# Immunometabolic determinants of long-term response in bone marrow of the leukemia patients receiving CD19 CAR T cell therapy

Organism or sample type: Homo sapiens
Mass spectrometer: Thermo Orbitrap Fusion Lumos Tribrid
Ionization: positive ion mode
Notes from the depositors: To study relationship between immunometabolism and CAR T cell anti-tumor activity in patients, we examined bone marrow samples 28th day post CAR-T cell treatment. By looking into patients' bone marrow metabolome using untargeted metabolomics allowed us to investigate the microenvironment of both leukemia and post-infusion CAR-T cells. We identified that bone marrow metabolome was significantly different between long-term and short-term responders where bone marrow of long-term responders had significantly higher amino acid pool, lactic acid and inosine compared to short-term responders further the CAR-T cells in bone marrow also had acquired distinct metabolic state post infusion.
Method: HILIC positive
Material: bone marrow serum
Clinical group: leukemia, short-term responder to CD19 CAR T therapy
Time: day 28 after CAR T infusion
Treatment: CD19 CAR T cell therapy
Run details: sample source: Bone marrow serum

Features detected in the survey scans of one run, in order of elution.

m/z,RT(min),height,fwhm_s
178.0863,6.63,3.4e5,6
158.0672,6.63,2.6e5,7
85.0841,6.63,2.6e5,7
220.1808,6.63,2.3e5,7
85.0284,6.64,1.1e6,3
240.1207,6.65,5.9e5,4
219.1364,6.65,3.0e5,4
335.2176,6.65,2.6e5,2
112.0617,6.65,2.6e5,4
174.0502,6.65,1.9e5,3
169.0668,6.66,1.4e6,5
137.0168,6.66,3.2e5,5
178.2897,6.66,3.1e5,10
198.0696,6.66,2.8e5,5
162.1237,6.66,2.0e5,7
138.0246,6.66,1.8e5,4
301.1694,6.67,1.9e6,3
199.1012,6.67,1.2e6,4
177.1347,6.67,4.8e5,7
182.0748,6.67,4.5e5,4
200.0853,6.67,2.1e5,6
156.0421,6.68,1.6e6,5
124.0869,6.68,5.6e5,16
126.1025,6.68,5.2e5,3
263.1391,6.68,5.2e5,4
217.1047,6.68,3.8e5,7
287.0457,6.68,2.8e5,7
216.0544,6.68,1.9e5,4
275.1102,6.68,1.8e5,10
131.1176,6.70,5.3e5,3
116.1071,6.71,4.1e5,5
131.1179,6.72,1.2e6,2
260.1493,6.72,1.1e6,3
114.0914,6.72,4.8e5,3
104.9923,6.72,2.2e5,11
194.1176,6.72,1.8e5,35
89.0345,6.73,1.2e6,2
125.1073,6.73,8.8e5,2
245.0370,6.73,5.6e5,12
265.1118,6.73,4.3e5,3
